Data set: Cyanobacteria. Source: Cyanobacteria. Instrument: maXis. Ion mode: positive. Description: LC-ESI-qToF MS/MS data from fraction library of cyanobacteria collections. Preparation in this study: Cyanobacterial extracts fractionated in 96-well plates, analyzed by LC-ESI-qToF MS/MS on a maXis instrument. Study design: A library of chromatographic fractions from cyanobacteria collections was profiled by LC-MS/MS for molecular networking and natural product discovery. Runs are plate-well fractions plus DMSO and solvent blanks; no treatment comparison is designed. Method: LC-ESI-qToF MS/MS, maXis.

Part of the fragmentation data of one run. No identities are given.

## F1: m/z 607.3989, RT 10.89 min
strong (>30%): 407.2189 408.2226
medium (5-30%): 151.0724 158.9683 226.9472 336.9276 425.2204 426.2344 472.9041 492.2761 604.4144 605.3957 607.3950
weak (<5%): 172.1805 218.1310 246.1350 252.8342 274.0807 334.3477 362.9251 379.2213 380.2274 396.1697 407.1590 416.4566 454.9513 461.1919 464.2819 473.8313 525.2744 530.5302 536.2953 549.3979 551.3320 604.5285 605.4710

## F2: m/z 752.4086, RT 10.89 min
strong (>30%): 709.3800 710.3831 711.3817 712.3807
medium (5-30%): 158.9680 226.9556 349.1456 549.3079 606.4238 693.3428 696.3644 713.3799 749.5029 750.5087
weak (<5%): 94.1028 123.9351 237.0495 239.1286 306.9014 308.8991 313.2766 405.9430 421.3123 447.8809 475.3876 489.2260 492.2772 550.1446 550.3219 550.9151 647.7213 647.8530 684.8987 705.5276 710.5535 710.6172

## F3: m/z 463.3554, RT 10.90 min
strong (>30%): 123.9395 141.0513 149.0157 154.2011 156.0778 158.9605 226.9532 227.9422 242.2783 270.3241 291.1261 294.9367 329.1132 348.3537 349.2868 360.4370 362.3591 443.3768 445.3361 459.2321 460.2864 461.2859 461.3867 463.3540

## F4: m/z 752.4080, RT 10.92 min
strong (>30%): 709.3777 710.3761 711.3758
medium (5-30%): 158.9639 226.9499 259.2378 430.9193 434.2031 435.2175 463.2776 488.8855 495.5665 498.9174 549.3231 550.3320 653.3049 655.2927 679.3136 685.4382 693.3478 694.3521 695.3525 712.3798 749.5008
weak (<5%): 151.0655 243.1581 276.9241 342.1838 348.1813 363.1539 381.1449 432.2934 575.7551 588.7896 713.3914 750.4050

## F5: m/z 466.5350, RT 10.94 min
strong (>30%): 466.5346
medium (5-30%): 110.9252 214.2467 226.9480 242.9842 264.9505 276.9670 313.9663 340.4003 419.4212 463.3083 463.5182 464.5050
weak (<5%): 158.9648 198.1869 203.0327 242.2959 263.2007 328.8917 332.9213 355.0298 462.7644 463.3537 464.2684

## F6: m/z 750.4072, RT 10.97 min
strong (>30%): 709.3801 710.3811 711.3781
medium (5-30%): 165.0191 226.9488 346.7953 349.1382 494.5638 550.3119 682.6431 694.3647 695.3331 712.3789 713.3928 747.8530
weak (<5%): 127.0764 220.1043 228.2664 256.0877 269.9928 294.9822 344.7956 377.8880 381.2927 407.2060 422.8812 482.8140 573.3986 634.8942 693.3531 695.3906 696.3567 708.9849 746.6350 746.8432 748.6050

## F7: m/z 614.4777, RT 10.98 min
strong (>30%): 257.1169 313.1784 314.1862 370.2493 371.2532 614.4752
medium (5-30%): 94.0040 109.1002 127.1103 145.1220 165.1324 189.0895 201.0564 205.0857 243.1029 258.1192 269.1138 286.1445 315.1888 316.1862 331.1997 340.3713 355.2263 356.1261 369.2427 410.3129 411.3147 414.2985 415.3199 426.3143 427.3180 450.9512 455.3761 471.3763 498.2799 577.3564

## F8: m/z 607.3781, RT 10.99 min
strong (>30%): 407.1994 448.2719 464.2676 607.3742
medium (5-30%): 158.9602 167.0451 169.0476 196.8447 231.7440 261.2289 349.1560 405.2018 405.2970 406.1906 408.1974 409.2036 449.2767 450.2687 463.2537 465.2728 473.4794 492.2643 493.2827 604.4152 605.3971
weak (<5%): 139.8740 192.9132 237.1594 268.2953 310.3135 378.3375 383.0948 402.9044 430.9028 551.3254 605.4969

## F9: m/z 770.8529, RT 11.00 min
strong (>30%): 226.9515 430.9102
medium (5-30%): 158.9662 216.9270 225.7896 227.9480 242.9227 250.1289 263.1234 265.1293 294.9433 330.1823 362.9291 363.9256 384.8264 386.2450 397.9340 432.9151 474.0772 494.5621 496.9241 498.9015 566.4905 566.8825 633.9904 634.8737 636.8868 662.7034 687.4158 702.9136 705.4842 736.6249 767.4746 768.5143 768.6699 768.8245

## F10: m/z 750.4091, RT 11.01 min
strong (>30%): 709.3810 710.3824 711.3834
medium (5-30%): 106.9539 139.0352 151.0783 226.9546 314.2322 320.8529 362.9376 384.3042 442.2044 466.5420 474.3687 476.9471 494.5714 550.3276 570.8584 588.2656 616.5135 650.5513 653.3097 653.3514 693.3533 712.3856 713.3607 746.6377 746.8415 747.8051 747.8449 748.5587
weak (<5%): 75.9744 414.1854 495.5508 573.2590 590.7543

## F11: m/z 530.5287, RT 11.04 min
strong (>30%): 226.9509 530.5279
medium (5-30%): 362.9302 527.5587 528.5533
weak (<5%): 90.9762 100.0758 107.9669 123.1166 158.9642 227.9724 312.3224 313.3224 325.7062 330.8594 341.3755 346.0803 352.9087 382.8928 388.2274 423.3205 424.1440 430.9117 483.7736 489.4330 494.3372 496.3039 497.3021 499.9020 506.5680 509.5424 526.8219 527.2925 527.8364 528.3938 528.4546

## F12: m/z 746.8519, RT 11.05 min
strong (>30%): 709.3763 710.3804
medium (5-30%): 129.9830 158.9620 175.1364 200.9431 205.0835 226.9480 235.0892 242.9200 250.1198 257.1598 303.1888 304.2155 308.8886 318.8781 343.1687 356.1309 359.0100 430.9096 434.2088 437.1626 451.2823 454.4038 494.5598 506.8593 529.2917 549.1833 549.3164 599.8592 631.4130 653.3258 693.3397 711.3759 744.8319 746.8442

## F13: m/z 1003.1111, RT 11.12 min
strong (>30%): 226.9501 494.5648
medium (5-30%): 90.9779 135.0021 138.9410 158.9647 216.9299 222.1200 226.9934 242.9288 251.1844 265.1292 294.9408 362.9324 363.9324 368.2127 388.8567 389.0585 397.2354 416.8702 430.9102 437.3116 452.5169 495.5631 496.5707 562.2868 566.9072 592.4229 702.8738 770.8601 819.3063 885.5572 913.6797 932.7291 955.8538 1001.6043

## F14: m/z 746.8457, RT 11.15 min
strong (>30%): 709.3782 710.3763 744.8315
medium (5-30%): 174.9384 177.0852 226.9501 261.9142 263.1235 273.1415 336.9239 348.2598 350.1530 363.9244 439.3738 447.2816 472.8856 493.2787 494.5572 495.5790 536.3054 541.8369 586.4064 608.8506 621.4036 628.5986 643.4006 675.6461 694.3623 704.9863 708.5368 711.3858 728.7474 743.4623 743.6414 743.9997 746.8358

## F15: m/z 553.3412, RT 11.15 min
strong (>30%): 497.2784 498.2826
medium (5-30%): 184.1168 226.9572 310.1342 441.2186 442.2190 494.9953 499.2829 505.2459 505.4070 508.5506 509.5345 550.6297 551.3480 551.5275 551.6318
weak (<5%): 186.7948 223.0194 230.1618 282.2824 298.3727 309.3321 317.9218 340.3640 404.9239 443.2120 450.5033 490.7622 494.4021 495.5933 497.3583 500.2878 538.3262 550.5556 551.4076

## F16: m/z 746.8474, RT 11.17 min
strong (>30%): 226.9528 709.3787 710.3843 746.8424
medium (5-30%): 200.9517 203.0444 216.9152 256.2122 277.1364 289.1388 294.9517 352.9035 362.9837 363.1089 423.0371 430.9624 441.2619 466.5235 472.9362 483.2299 493.7743 494.5719 495.5674 540.9019 542.7179 653.3140 674.8604 676.6025 683.3381 691.0051 695.3477 704.9763 709.0831 711.3678 719.8295 744.8307

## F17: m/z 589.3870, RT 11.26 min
strong (>30%): 389.3032 390.3057
medium (5-30%): 184.9308 391.3163 474.3857 475.3942
weak (<5%): 129.1239 151.1131 201.0029 295.2800 392.3233 407.3117 432.4088 448.4014 461.3759 494.6803 587.5544 587.6912

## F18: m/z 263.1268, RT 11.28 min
strong (>30%): 261.1335 263.1250
medium (5-30%): 68.0147 131.0677 161.1107 176.0754 194.8979 254.2953
weak (<5%): 183.0468 217.1180 243.8826

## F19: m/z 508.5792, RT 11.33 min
strong (>30%): 508.5803
medium (5-30%): 191.9220 214.2180 226.9364 236.8927 238.9097 242.2840 243.9474 248.9058 256.2625 256.2997 257.2679 280.1966 284.2927 307.9163 334.8094 344.9438 352.8064 426.7624 453.7795 466.4892 468.9901 488.5210 505.5104 506.4013 506.5585

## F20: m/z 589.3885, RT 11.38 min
strong (>30%): 389.2086
medium (5-30%): 151.0720 390.2128 391.2181 474.2734 475.2788 589.3875
weak (<5%): 108.0548 166.0962 167.1044 168.1095 392.2219 407.2169 408.2189 417.2014 446.2818 447.2599 476.2832 532.3511 587.4252

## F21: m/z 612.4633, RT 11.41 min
strong (>30%): 367.2256 368.2331
medium (5-30%): 109.1018 127.1117 227.1021 273.7502 311.1638 313.1772 327.2189 327.6980 339.2297 353.2119 354.2172 369.2364 370.2455 412.2870 424.2954 425.3036 488.3616 609.3117 612.4587
weak (<5%): 158.9648 215.0632 226.9479 245.0798 256.1002 330.1670 406.9646 408.2907 437.1858 464.4743 472.9067 510.2100 515.3751 576.3853 579.1314

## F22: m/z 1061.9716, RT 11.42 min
strong (>30%): 494.5635 495.5656
medium (5-30%): 151.0776 158.9597 203.0639 226.9491 227.0409 238.1284 242.9190 242.9842 311.9382 320.8702 378.9074 422.8972 430.9128 447.9112 453.5072 492.5402 494.4886 494.8159 496.5593 533.1935 589.3785 598.8433 624.3138 677.6127 703.7812 758.2084 770.8327 880.6904 899.5050 932.1923 958.1854 1006.3826 1014.7534 1059.6527

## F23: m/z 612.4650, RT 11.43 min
strong (>30%): 367.2267 368.2341
medium (5-30%): 127.1108 135.0646 226.9498 255.1048 311.1657 312.1747 314.1821 329.1740 353.2120 354.2184 369.2408 379.2400 401.0248 408.2915 412.2887 424.3000 425.2995 582.3943 609.6475 610.6738
weak (<5%): 46.9682 157.1535 210.1101 227.9630 242.9255 262.1529 271.2079 274.9310 295.8378 362.9352 399.2134 407.2969 608.6628 610.4342

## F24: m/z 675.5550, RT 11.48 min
strong (>30%): 263.1620 264.1640
medium (5-30%): 45.9844 98.8942 158.9671 177.1195 221.1477 222.1584 224.0936 231.1319 235.1375 242.9241 247.1312 291.1844 292.2332 293.2105 304.2700 321.2662 335.2460 346.0457 347.2561 348.2609 349.1851 349.2733 357.1369 367.2159 406.9367 435.3693 442.2527 504.4362 519.8583 540.8813 631.3858 673.5071 673.6553 675.5536

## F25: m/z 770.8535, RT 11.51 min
strong (>30%): 226.9506
medium (5-30%): 107.8446 158.9632 227.9525 230.9295 249.1444 267.7867 297.1468 349.2450 362.9291 430.9118 431.9196 461.4473 489.0884 496.7552 498.9048 499.9142 511.3759 514.2921 566.8928 567.8946 568.8991 634.8738 635.8682 641.8420 701.5823 705.4572 707.6501 708.6379 737.6348 750.6272 751.7182 768.5006 768.5946 768.7190 768.8459

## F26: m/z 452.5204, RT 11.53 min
strong (>30%): 452.5194
medium (5-30%): 133.9846 180.9821 190.9670 212.2279 213.1567 246.1197 255.2900 256.3055 259.0114 290.2137 362.9356 382.2120 412.3568 449.3799 449.4590 450.3362 450.5094
weak (<5%): 320.8654 436.4838

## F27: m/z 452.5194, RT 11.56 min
strong (>30%): 452.5154
medium (5-30%): 187.0373 190.9831 228.2699 228.9620 233.9065 242.0829 242.2936 250.8883 254.2784 256.3018 261.0040 262.0307 284.3299 300.3258 306.2704 336.8487 352.7993 371.1751 386.1788 394.2662 416.7610 420.2055 428.7470 444.0137 449.4741 450.3142 450.4114
weak (<5%): 450.3644

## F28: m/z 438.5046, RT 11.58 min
strong (>30%): 438.5020
weak (<5%): 214.2584 216.9295 219.1366 227.0560 227.2119 228.2301 236.2644 264.2350 293.2275 298.0150 301.1728 301.2118 304.9786 323.1382 335.1112 353.1909 356.1971 371.1722 371.3811 372.1673 378.3405 389.7098 428.8736 436.3706

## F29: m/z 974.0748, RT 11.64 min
strong (>30%): 226.9506 494.5671
medium (5-30%): 125.1611 146.1190 158.9686 237.1535 294.9452 368.2589 368.8282 381.2779 410.9103 424.8900 430.9106 431.9262 495.5691 496.5643 503.9281 507.3205 515.1779 566.8605 567.8857 666.7989 702.8621 703.8663 706.6300 770.8577 770.9069 788.5860 838.8392 838.9126 839.8501 841.8379 880.7080 892.2518 930.0938 971.6084

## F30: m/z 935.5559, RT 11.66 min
strong (>30%): 226.9531 503.2456 607.2599 693.2934 694.2805 935.5470
medium (5-30%): 158.9642 225.0282 297.2026 320.8570 329.2435 362.9273 363.9335 373.0033 392.2977 422.2446 430.9035 444.7907 493.0729 494.5649 501.0647 504.2471 505.2551 520.2380 521.2310 566.8758 589.2365 608.2621 609.3492 619.4181 649.3185 670.5985 695.3041 707.4010 770.8293 866.6904
